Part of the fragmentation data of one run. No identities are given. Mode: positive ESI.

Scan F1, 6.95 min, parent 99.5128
strong (>30%): 88.004 97.010 98.011
medium (5-30%): 78.999 86.999 89.005

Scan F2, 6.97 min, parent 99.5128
strong (>30%): 97.010
medium (5-30%): 74.940 83.024 87.004 88.008 88.020 98.007

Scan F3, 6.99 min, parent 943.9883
strong (>30%): 943.985
medium (5-30%): 95.062 111.080 120.080 226.958 400.739 477.673 499.713 525.927 536.895 593.224 737.472 782.048 878.442

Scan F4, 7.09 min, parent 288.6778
strong (>30%): 86.098 110.070 116.073 223.155 251.145
medium (5-30%): 111.066 137.074 184.892 190.119 230.889 252.151 261.937 263.825 287.174

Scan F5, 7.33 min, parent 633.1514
strong (>30%): 633.149
medium (5-30%): 285.012 373.103
weak (<5%): 82.946 184.895 211.145 225.053 268.986 274.959 299.065 324.806 357.056 371.106 520.654

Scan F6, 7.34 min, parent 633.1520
strong (>30%): 633.152
medium (5-30%): 147.989 162.918 287.021 299.056 357.066 570.807
weak (<5%): 238.969 285.031 305.261 329.074 425.017 515.146 533.820

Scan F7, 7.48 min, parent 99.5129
strong (>30%): 88.004 97.009
medium (5-30%): 74.939 78.999 79.021 83.081 87.009 89.002 96.984 98.007

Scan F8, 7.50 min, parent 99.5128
strong (>30%): 88.004 97.011
medium (5-30%): 87.014 89.001

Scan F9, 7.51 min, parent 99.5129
strong (>30%): 79.000 88.005 97.011
medium (5-30%): 83.087 96.013 98.010

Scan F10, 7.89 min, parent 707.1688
strong (>30%): 707.171
medium (5-30%): 227.047 299.062 563.505 564.503 565.514
weak (<5%): 297.079 298.085 300.062 342.779 357.069 431.095 436.283 446.119

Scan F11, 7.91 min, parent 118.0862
strong (>30%): 118.087
medium (5-30%): 76.932

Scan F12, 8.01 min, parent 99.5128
strong (>30%): 97.010
medium (5-30%): 79.000 80.003 88.004 98.006

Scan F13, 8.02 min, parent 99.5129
strong (>30%): 88.006 97.011
medium (5-30%): 79.000 89.003 91.005 98.010
weak (<5%): 92.955

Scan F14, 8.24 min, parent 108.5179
strong (>30%): 84.002 91.963 105.539

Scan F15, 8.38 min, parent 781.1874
strong (>30%): 781.187
medium (5-30%): 80.951 173.991 185.116 250.155 283.260 299.066 372.107 429.941 445.144 620.708 693.991 779.485 779.540

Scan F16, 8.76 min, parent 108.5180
strong (>30%): 91.051

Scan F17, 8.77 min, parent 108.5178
strong (>30%): 98.514

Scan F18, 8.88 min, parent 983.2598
strong (>30%): 225.043 285.009 299.062 355.068 371.103 372.104 445.120
medium (5-30%): 223.065 226.044 266.999 297.081 356.069 357.067 373.102

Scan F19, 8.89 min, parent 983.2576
strong (>30%): 299.061 355.070 371.103 372.101 445.120
medium (5-30%): 225.045 285.008 297.082 356.070 357.068 359.024 373.095 429.095 446.125

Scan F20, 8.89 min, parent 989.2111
strong (>30%): 987.218 989.218
medium (5-30%): 225.045 227.040 285.012 286.011 287.001 299.071 300.065 371.107 372.102 373.104 374.105 719.278

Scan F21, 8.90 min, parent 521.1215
strong (>30%): 149.045 223.063 225.045 283.031 299.061
medium (5-30%): 167.053 191.001 210.013 226.042 227.035 267.002 281.054 300.060 415.040

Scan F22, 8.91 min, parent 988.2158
strong (>30%): 355.070 371.101 372.102 988.213
medium (5-30%): 225.043 285.009 299.061 356.072 357.068 373.102 374.099 429.091 445.121 446.119

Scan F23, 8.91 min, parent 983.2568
strong (>30%): 223.066 225.045 285.009 299.065 355.070 359.028 371.104 372.102 445.120 446.122
medium (5-30%): 167.055 267.000 356.071 429.086

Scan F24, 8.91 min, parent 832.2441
strong (>30%): 149.046 225.041 299.059 355.070
medium (5-30%): 91.059 147.067 239.099 281.053 285.010 344.979 356.075 357.073 359.029 503.104

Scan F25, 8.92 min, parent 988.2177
strong (>30%): 988.215
medium (5-30%): 225.043 285.019 299.064 301.061 355.071 356.076 357.067 371.102 372.105 373.103 374.097 445.119 447.118

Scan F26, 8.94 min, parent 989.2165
strong (>30%): 987.213 989.210
medium (5-30%): 225.042 268.003 282.056 285.012 297.074 299.068 355.068 356.068 357.073 371.105 372.099 373.100

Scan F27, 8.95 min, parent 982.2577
strong (>30%): 225.046 299.062 355.072 359.026 371.101
medium (5-30%): 149.044 207.035 266.999 281.047 285.013 300.066 356.068 372.107 445.120

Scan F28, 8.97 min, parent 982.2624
strong (>30%): 225.046 266.999 285.009 299.066 355.070 371.103 372.103 445.124 446.119
medium (5-30%): 223.065 281.048 300.062 359.031 429.095

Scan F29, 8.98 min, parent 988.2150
strong (>30%): 355.076 357.072 359.028 371.102 372.101 373.106 988.214
medium (5-30%): 207.033 227.025 299.066 301.060 356.071 447.116 448.124

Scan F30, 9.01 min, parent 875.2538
strong (>30%): 239.098 299.064 355.071
medium (5-30%): 149.048 221.084 225.044 281.047 285.008 300.062 356.069 357.069 373.082 429.087 503.109

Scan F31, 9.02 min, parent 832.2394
strong (>30%): 239.096 299.062 355.071 356.072
medium (5-30%): 149.046 167.056 225.044 285.010 300.062 357.068 429.090 503.107 577.125 832.241

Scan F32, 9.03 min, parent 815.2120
strong (>30%): 167.055 239.096 299.061 355.070 356.072 359.026
medium (5-30%): 147.065 221.084 225.045 281.054 285.011 344.982 357.071 415.037

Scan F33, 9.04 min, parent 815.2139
strong (>30%): 149.046 225.043 239.096 299.062 355.071 356.070
medium (5-30%): 221.085 266.999 281.050 283.034 285.009 300.064 344.982 357.065

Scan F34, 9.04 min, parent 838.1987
strong (>30%): 149.045 225.045 239.095 241.095 299.063 300.061 301.061 355.069 356.071 357.069 358.069 835.246 838.200
medium (5-30%): 834.248

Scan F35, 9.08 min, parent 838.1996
strong (>30%): 149.045 167.057 225.044 239.095 299.064 300.063 301.059 355.070 356.070 357.068 358.066 835.239 838.194
medium (5-30%): 834.242

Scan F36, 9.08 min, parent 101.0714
strong (>30%): 101.072
medium (5-30%): 88.998

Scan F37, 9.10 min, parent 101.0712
strong (>30%): 101.071
medium (5-30%): 100.077 100.097 100.116

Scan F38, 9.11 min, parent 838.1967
strong (>30%): 239.096 299.063 301.059 355.071 356.071 357.070 838.198
medium (5-30%): 149.046 167.057 225.045 240.096 241.096 285.009 300.064

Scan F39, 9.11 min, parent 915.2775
strong (>30%): 101.072
medium (5-30%): 175.987 229.926 245.938 246.921 247.933 248.917 250.913 321.927 565.962 677.969 789.988
weak (<5%): 102.074 453.950

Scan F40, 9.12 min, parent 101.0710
strong (>30%): 101.072
medium (5-30%): 89.002

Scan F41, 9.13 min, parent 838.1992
strong (>30%): 149.046 225.042 239.095 285.010 299.063 300.063 301.061 355.070 356.072 357.069 838.196
medium (5-30%): 167.056 358.070 431.086

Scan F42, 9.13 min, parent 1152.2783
strong (>30%): 1152.281
medium (5-30%): 223.064 225.043 285.005 286.010 299.059 301.056 355.070 356.067 357.071 359.033 371.105 373.102 446.127

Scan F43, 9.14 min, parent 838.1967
strong (>30%): 149.045 225.043 239.096 299.062 300.063 301.062 355.070 356.070 357.068 838.197
medium (5-30%): 240.098 241.092 285.012 358.069

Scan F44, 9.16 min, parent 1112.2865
strong (>30%): 149.046 167.057 225.044 239.096 281.054 299.064 355.070 359.030 429.090 430.089
medium (5-30%): 221.088 285.011 300.062 357.067

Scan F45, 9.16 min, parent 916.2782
strong (>30%): 101.071
medium (5-30%): 229.920 245.936 247.932 250.909 319.933 321.930 677.976 789.987
weak (<5%): 102.076 227.927 246.925 451.961 565.960

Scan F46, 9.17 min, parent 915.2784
strong (>30%): 101.071
medium (5-30%): 97.041 102.073 247.933 319.932 677.973 789.989
weak (<5%): 229.924 239.099 245.934 246.923 250.915 321.926 355.071

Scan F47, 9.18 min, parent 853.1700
strong (>30%): 807.997 853.169
medium (5-30%): 127.113 228.912 563.954 583.322 655.985 675.989 676.038 765.487 807.904 808.987 850.046 850.395

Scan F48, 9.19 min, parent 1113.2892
strong (>30%): 149.045 225.043 239.095 299.061 355.070 356.070 359.028 429.090
medium (5-30%): 221.084 240.097 281.052 285.008 300.062 430.091

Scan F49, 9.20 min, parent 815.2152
strong (>30%): 239.095 299.063 355.070 356.071
medium (5-30%): 149.045 167.056 221.085 225.045 281.053 285.011 300.064 357.071 359.031 429.090

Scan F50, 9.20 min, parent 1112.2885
strong (>30%): 149.046 225.044 239.095 285.009 299.062 355.069 356.070 359.028 429.089
medium (5-30%): 167.055 221.085 281.051 357.068 430.093

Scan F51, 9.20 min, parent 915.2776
strong (>30%): 101.071
medium (5-30%): 97.038 98.073 229.921 245.938 247.931 250.909 299.925 321.929 677.967 789.992
weak (<5%): 248.920 319.932 565.969

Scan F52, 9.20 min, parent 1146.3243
strong (>30%): 225.041 285.012 299.063 355.070 371.102 429.088 445.119
medium (5-30%): 223.065 300.066 356.069 359.031 372.103 373.098 446.127

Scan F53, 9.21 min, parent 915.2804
strong (>30%): 101.071
medium (5-30%): 229.922 247.935 789.992
weak (<5%): 97.041 98.072 167.939 212.918 227.928 245.936 250.910 321.930 677.978 913.282

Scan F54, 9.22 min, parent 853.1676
strong (>30%): 807.999 853.168
medium (5-30%): 185.949 231.183 244.923 245.933 319.932 341.003 452.921 655.969 808.121 809.000 850.037 851.232

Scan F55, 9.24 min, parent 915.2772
strong (>30%): 101.071
medium (5-30%): 229.920 245.937 246.919 247.932 250.913 259.946 299.925 319.939 677.977 789.987
weak (<5%): 265.940 341.932 451.958

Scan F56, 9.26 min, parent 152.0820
strong (>30%): 152.084
medium (5-30%): 95.023 110.067 110.089 111.063 120.090 124.085 135.068 137.074

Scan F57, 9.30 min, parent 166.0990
strong (>30%): 124.088 125.085 166.098
medium (5-30%): 80.052 83.062 84.046 109.064 121.029 121.071 122.074 132.068 148.079 149.074 149.096

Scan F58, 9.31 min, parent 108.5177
strong (>30%): 82.067 88.003 97.010

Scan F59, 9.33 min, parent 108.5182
strong (>30%): 88.002 92.051 94.016 97.009

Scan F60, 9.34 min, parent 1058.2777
strong (>30%): 223.064 225.043 285.009 299.063 355.068 371.102 445.121
medium (5-30%): 266.999 281.052 356.073 359.032 372.103 373.105 1058.275

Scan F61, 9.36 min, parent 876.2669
strong (>30%): 225.042 285.007 299.065 355.075 356.070 371.103 372.097
medium (5-30%): 149.046 207.031 226.048 266.998 300.067 373.095 445.116

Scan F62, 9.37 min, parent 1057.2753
strong (>30%): 299.062 355.069 371.101 445.119
medium (5-30%): 223.065 225.043 285.008 300.066 356.068 359.028 372.103 373.097 446.125 1057.273

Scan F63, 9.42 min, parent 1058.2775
strong (>30%): 299.063 355.071 371.102 372.103 445.121
medium (5-30%): 223.063 225.044 266.998 285.011 356.071 359.030 373.097 429.091 446.123

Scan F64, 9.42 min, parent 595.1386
strong (>30%): 225.045 299.062 355.068
medium (5-30%): 223.061 226.044 281.050 283.027 285.013 297.086 300.061 301.054 310.317 356.071 593.599

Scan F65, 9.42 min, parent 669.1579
strong (>30%): 223.065 225.044 299.063 355.073 371.103
medium (5-30%): 75.045 207.037 224.068 268.983 283.028 283.259 357.070 359.034 429.088

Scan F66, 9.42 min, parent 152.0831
strong (>30%): 152.080
medium (5-30%): 96.046 109.076 123.093 124.083 126.056 133.996 142.963

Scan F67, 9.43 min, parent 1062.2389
strong (>30%): 225.045 299.063 355.070 356.072 357.068 371.103 372.102 373.101 445.120 446.124 447.121 1062.239
medium (5-30%): 223.063 300.064

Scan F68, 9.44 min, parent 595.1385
strong (>30%): 223.066 225.044 297.083 299.063 300.062 355.070 356.074
medium (5-30%): 239.096 281.051 283.025 285.014 298.081 310.312 357.069

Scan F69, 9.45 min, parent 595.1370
strong (>30%): 225.044 297.082 299.062 300.060 301.060 355.068 356.070
medium (5-30%): 191.001 207.028 223.065 239.098 267.002 285.008 310.313

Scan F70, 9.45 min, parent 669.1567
strong (>30%): 225.041 285.010 299.062 355.070 371.102
medium (5-30%): 207.032 223.065 226.043 268.980 297.083 300.059 356.074 357.068 359.035

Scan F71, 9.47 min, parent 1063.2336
strong (>30%): 299.065 371.102 372.101 373.098 1061.238 1063.234
medium (5-30%): 225.042 301.060 355.064 356.078 357.069 359.028 446.118 447.123

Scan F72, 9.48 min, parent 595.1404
strong (>30%): 225.045 299.062 355.074
medium (5-30%): 207.035 223.063 239.092 268.971 281.054 282.055 285.010 301.060 311.313 356.070 357.069

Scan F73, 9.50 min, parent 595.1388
strong (>30%): 223.064 225.041 297.086 299.062 355.073
medium (5-30%): 207.033 209.014 226.039 267.014 281.051 300.064 301.061 310.314 356.075

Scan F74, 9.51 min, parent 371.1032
strong (>30%): 267.000 285.010 355.069 356.075 369.266
medium (5-30%): 91.057 168.028 250.969 268.973 299.066 300.063 301.044 357.076 369.142

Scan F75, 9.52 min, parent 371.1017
strong (>30%): 91.056 266.997 268.982 283.032 285.013 286.010 355.072
medium (5-30%): 167.056 250.971 267.994 303.017 355.009 356.071 356.087

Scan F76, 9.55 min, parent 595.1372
strong (>30%): 223.064 225.043 299.062 355.072
medium (5-30%): 207.033 209.013 226.044 266.999 281.050 285.011 297.084 300.063 301.060 356.073

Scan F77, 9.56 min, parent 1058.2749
strong (>30%): 225.043 285.009 299.062 355.071 359.029 371.102 372.104 445.120
medium (5-30%): 223.066 266.997 297.084 356.072 373.094 429.090

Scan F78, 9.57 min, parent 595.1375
strong (>30%): 223.063 225.043 299.063 355.070
medium (5-30%): 167.057 226.041 266.999 281.052 285.014 297.081 300.060 301.059 356.073 357.067

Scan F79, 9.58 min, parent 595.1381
strong (>30%): 225.043 297.083 299.064 355.072
medium (5-30%): 209.011 223.066 239.100 281.051 283.033 285.011 298.085 300.064 301.060 356.072

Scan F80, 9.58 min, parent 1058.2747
strong (>30%): 225.044 285.011 299.062 355.070 359.030 371.101 372.100 429.087 445.121
medium (5-30%): 223.065 281.053 356.072 373.103 446.120

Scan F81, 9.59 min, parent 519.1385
strong (>30%): 149.045 167.056 225.043 283.037 299.060
medium (5-30%): 150.047 223.064 239.095 266.998 285.006 300.069 344.974 359.025 415.035

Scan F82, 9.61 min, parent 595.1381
strong (>30%): 225.044 281.053 297.084 299.062 355.063
medium (5-30%): 207.036 223.064 226.043 227.040 283.028 285.009 300.072 327.339 356.071

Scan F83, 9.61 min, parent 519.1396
strong (>30%): 223.065 225.042 299.063 301.059
medium (5-30%): 149.048 167.056 209.016 266.997 281.052 283.027 295.111 300.066 359.031 416.037

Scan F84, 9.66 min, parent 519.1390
strong (>30%): 149.044 223.064 225.043 299.063
medium (5-30%): 167.052 191.004 207.031 239.090 281.048 282.052 300.058 344.973 415.032 417.040

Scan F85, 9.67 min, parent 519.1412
strong (>30%): 225.044 299.063
medium (5-30%): 149.047 167.057 209.010 223.065 266.999 281.053 282.050 283.031 300.065 301.048 415.029 416.036

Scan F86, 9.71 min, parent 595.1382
strong (>30%): 225.040 299.062 355.069
medium (5-30%): 223.059 267.003 281.050 285.012 297.084 300.059 310.314 311.314 356.069 357.068 593.594

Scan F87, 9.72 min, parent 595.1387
strong (>30%): 223.064 297.083 299.063 355.073
medium (5-30%): 225.048 239.102 281.052 300.065 301.060 310.313 356.073 357.074 373.086 593.598

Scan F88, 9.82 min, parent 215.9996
strong (>30%): 87.979 173.991
medium (5-30%): 80.944 86.099 92.905 116.072 122.061 135.072 148.018 151.943 160.091 174.951 175.083 189.114

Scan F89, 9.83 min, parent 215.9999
strong (>30%): 87.978 173.988
medium (5-30%): 80.946 87.955 88.973 107.050 133.104 148.979 151.938 172.963 174.108 175.018 176.061 199.088

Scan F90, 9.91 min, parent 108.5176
strong (>30%): 108.082 108.944

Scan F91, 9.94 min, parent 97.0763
strong (>30%): 97.074
medium (5-30%): 96.063

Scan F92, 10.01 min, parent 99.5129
strong (>30%): 88.005 97.010
medium (5-30%): 78.000 79.000 87.004 89.003 96.010 98.008
weak (<5%): 74.940 83.999 90.949 92.948 93.005

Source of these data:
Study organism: Homo sapiens
MS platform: maXis
Preparation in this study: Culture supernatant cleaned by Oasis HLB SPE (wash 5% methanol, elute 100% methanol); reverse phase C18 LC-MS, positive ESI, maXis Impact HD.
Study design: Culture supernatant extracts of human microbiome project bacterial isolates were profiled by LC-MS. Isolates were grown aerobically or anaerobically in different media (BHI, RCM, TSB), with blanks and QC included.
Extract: SPE, 100% methanol elution
Material: culture supernatant
Method: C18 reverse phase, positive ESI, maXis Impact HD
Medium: tryptic soy broth
Setting: anaerobic
Study: HMP cultures full set
MassIVE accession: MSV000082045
